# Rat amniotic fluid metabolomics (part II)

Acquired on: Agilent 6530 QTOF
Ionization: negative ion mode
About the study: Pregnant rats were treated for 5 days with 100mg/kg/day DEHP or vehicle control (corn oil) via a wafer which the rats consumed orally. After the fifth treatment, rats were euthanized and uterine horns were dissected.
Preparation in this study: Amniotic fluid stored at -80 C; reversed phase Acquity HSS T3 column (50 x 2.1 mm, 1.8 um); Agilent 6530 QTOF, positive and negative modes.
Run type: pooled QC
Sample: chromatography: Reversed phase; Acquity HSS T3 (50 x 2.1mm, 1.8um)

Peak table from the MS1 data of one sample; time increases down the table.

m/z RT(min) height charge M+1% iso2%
257.819 18.50 1.4e3 - - -
582.271 18.50 1.1e3 - - -
134.865 18.52 2.4e3 - - -
207.931 18.52 1.4e3 - - -
178.966 18.52 9.7e2 - - -
152.978 18.54 1.2e3 - - -
165.894 18.54 1.0e3 - - -
270.208 18.55 1.2e3 - - -
203.886 18.55 1.1e3 - - -
368.889 18.57 1.0e3 - - -
136.893 18.58 1.0e3 - - -
300.902 18.60 1.2e3 - - -
246.076 18.60 9.8e2 - - -
541.338 18.62 4.7e3 1 43 9
154.987 18.62 1.2e3 - - -
531.309 18.63 2.8e3 1 26 39
431.218 18.64 1.1e3 - - -
283.112 18.66 2.0e3 1 24 -
395.241 18.66 1.1e3 - - -
238.931 18.66 1.0e3 - - -
265.852 18.68 1.2e3 - - -
146.931 18.69 1.2e3 - - -
154.998 18.69 1.1e3 - - -
581.240 18.70 1.5e3 - - -
956.975 18.70 9.5e2 - - -
102.957 18.70 3.8e3 - - -
217.866 18.70 1.1e3 - - -
134.892 18.73 2.1e3 - - -
136.893 18.73 1.1e3 - - -
136.861 18.73 9.7e2 - - -
248.961 18.75 2.3e3 - - -
239.082 18.75 1.4e3 - - -
267.848 18.76 1.1e3 - - -
291.161 18.77 1.1e3 - - -
176.955 18.77 9.6e2 - - -
269.840 18.79 1.0e3 - - -
175.959 18.80 1.4e3 - - -
349.166 18.80 4.2e3 1 27 -
192.928 18.80 1.0e3 - - -
233.862 18.81 1.3e3 - - -
288.620 18.84 1.2e3 - - -
136.895 18.84 9.8e2 - - -
113.989 18.85 9.9e2 - - -
215.870 18.86 1.7e3 - - -
255.231 18.86 9.5e2 - - -
239.087 18.88 1.3e3 - - -
161.046 18.88 9.7e2 - - -
136.892 18.89 1.0e3 - - -
233.864 18.90 1.2e3 - - -
146.936 18.90 1.2e3 - - -
134.886 18.92 2.2e3 - - -
152.979 18.92 1.2e3 - - -
217.865 18.93 1.2e3 - - -
627.285 18.94 2.6e3 1 54 17
609.324 18.94 2.4e3 1 32 -
221.844 18.94 1.1e3 - - -
146.933 18.95 1.3e3 - - -
229.179 18.95 1.3e3 - - -
599.298 18.95 9.5e2 - - -
372.903 18.96 1.4e3 - - -
238.579 18.97 1.3e3 - - -
464.301 18.98 2.8e3 1 29 -
235.858 18.98 1.0e3 - - -
136.889 18.98 1.0e3 - - -
190.926 18.99 1.3e3 - - -
187.874 18.99 9.8e2 - - -
246.075 19.01 9.8e2 - - -
132.940 19.02 1.1e3 - - -
224.564 19.03 3.2e3 - - -
239.084 19.03 1.4e3 - - -
154.988 19.03 1.1e3 - - -
134.893 19.04 2.0e3 - - -
134.865 19.04 1.9e3 - - -
283.264 19.04 1.0e3 - - -
92.928 19.06 1.3e3 - - -
508.875 19.06 1.0e3 - - -
387.285 19.07 1.8e3 1 23 -
146.934 19.07 1.2e3 - - -
387.288 19.08 2.1e3 1 19 -
207.932 19.10 1.3e3 - - -
440.888 19.12 1.4e3 - - -
239.080 19.12 1.4e3 2 33 -
211.918 19.12 1.0e3 - - -
235.923 19.14 1.0e3 - - -
154.986 19.14 9.8e2 - - -
269.840 19.15 1.0e3 - - -
129.973 19.18 1.1e3 - - -
221.843 19.19 1.1e3 - - -
134.891 19.20 2.6e3 - - -
288.620 19.25 1.2e3 2 48 -
203.885 19.25 9.3e2 - - -
258.056 19.25 1.2e3 - - -
238.078 19.26 4.2e3 - - -
136.890 19.26 1.1e3 - - -
134.864 19.28 1.9e3 - - -
146.933 19.28 1.3e3 - - -
282.100 19.29 1.5e3 - - -
132.939 19.30 9.3e2 - - -
187.874 19.31 1.1e3 - - -
239.083 19.33 1.7e3 - - -
238.931 19.34 1.1e3 - - -
269.844 19.35 9.7e2 - - -
238.580 19.35 1.1e3 - - -
279.615 19.36 9.6e2 - - -
523.326 19.37 1.2e3 1 43 -
279.867 19.38 1.4e3 - - -
170.870 19.38 1.1e3 - - -
136.894 19.38 1.1e3 - - -
229.180 19.39 1.5e3 - - -
136.890 19.40 1.1e3 - - -
956.981 19.40 9.5e2 - - -
556.326 19.44 4.6e3 1 35 -
162.839 19.44 1.7e3 - - -
283.264 19.45 9.8e2 - - -
235.859 19.46 9.5e2 - - -
239.082 19.47 1.9e3 - - -
281.863 19.48 1.2e3 - - -
129.972 19.48 1.1e3 - - -
132.942 19.49 1.4e3 - - -
238.580 19.49 1.1e3 - - -
329.852 19.50 9.5e2 - - -
230.955 19.51 1.0e3 - - -
440.888 19.54 1.2e3 - - -
132.940 19.55 1.2e3 - - -
995.657 19.56 1.7e3 1 73 59
215.870 19.56 1.5e3 - - -
368.889 19.56 9.4e2 - - -
207.930 19.58 1.0e3 - - -
146.933 19.60 1.5e3 - - -
136.893 19.61 1.3e3 - - -
280.622 19.61 2.1e3 - - -
581.241 19.61 1.3e3 1 47 -
192.928 19.62 1.3e3 - - -
178.961 19.62 1.0e3 - - -
265.852 19.63 1.4e3 - - -
257.819 19.63 1.3e3 - - -
165.893 19.63 1.0e3 - - -
134.887 19.64 2.6e3 - - -
267.850 19.64 1.0e3 - - -
361.202 19.65 1.2e3 - - -
523.328 19.66 3.6e3 1 30 -
513.298 19.66 1.6e3 1 28 -
279.614 19.66 1.0e3 - - -
257.821 19.67 1.3e3 - - -
154.996 19.67 1.2e3 - - -
255.822 19.68 1.3e3 - - -
205.840 19.69 2.5e3 - - -
238.934 19.70 1.1e3 - - -
300.903 19.70 1.1e3 - - -
235.924 19.70 9.4e2 - - -
207.930 19.71 9.7e2 - - -
234.157 19.71 2.1e3 - - -
277.144 19.73 1.1e3 - - -
269.841 19.76 1.2e3 - - -
498.928 19.78 9.7e2 - - -
217.865 19.78 9.6e2 - - -
238.931 19.79 1.2e3 - - -
132.941 19.80 1.1e3 - - -
267.849 19.80 1.0e3 - - -
134.892 19.81 2.6e3 - - -
154.990 19.82 1.1e3 - - -
407.137 19.82 1.0e3 - - -
433.257 19.83 1.5e3 1 31 -
271.835 19.83 1.0e3 - - -
345.165 19.84 1.9e3 - - -
136.895 19.84 1.3e3 - - -
345.170 19.85 1.5e3 1 29 -
301.094 19.86 1.6e3 - - -
271.064 19.86 1.1e3 - - -
290.039 19.87 9.6e2 - - -
542.334 19.88 1.5e3 1 39 -
300.069 19.88 1.2e3 - - -
625.264 19.88 1.1e3 1 38 -
604.204 19.89 2.5e3 1 44 75
110.976 19.89 2.4e3 - - -
651.483 19.89 1.5e3 1 33 -
614.233 19.89 1.4e3 - - -
527.553 19.89 1.4e3 - - -
757.500 19.89 1.0e3 - - -
316.948 19.89 9.4e2 - - -
611.287 19.90 2.8e3 1 42 19
640.184 19.90 1.3e3 1 23 72
171.137 19.90 1.1e3 - - -
591.320 19.90 1.1e3 - - -
624.260 19.91 1.7e3 - - -
517.511 19.91 1.3e3 - - -
134.892 19.91 3.3e3 - - -
464.236 19.91 1.6e3 - - -
368.887 19.91 9.9e2 - - -
134.888 19.93 2.8e3 - - -
294.884 19.96 9.4e2 - - -
435.274 19.97 1.3e3 - - -
165.894 19.98 9.6e2 - - -
246.075 20.06 9.6e2 - - -
239.083 20.07 1.8e3 - - -
233.862 20.07 1.6e3 - - -
443.165 20.07 1.0e3 - - -
247.169 20.08 1.4e3 - - -
154.986 20.08 9.9e2 - - -
217.865 20.09 1.0e3 - - -
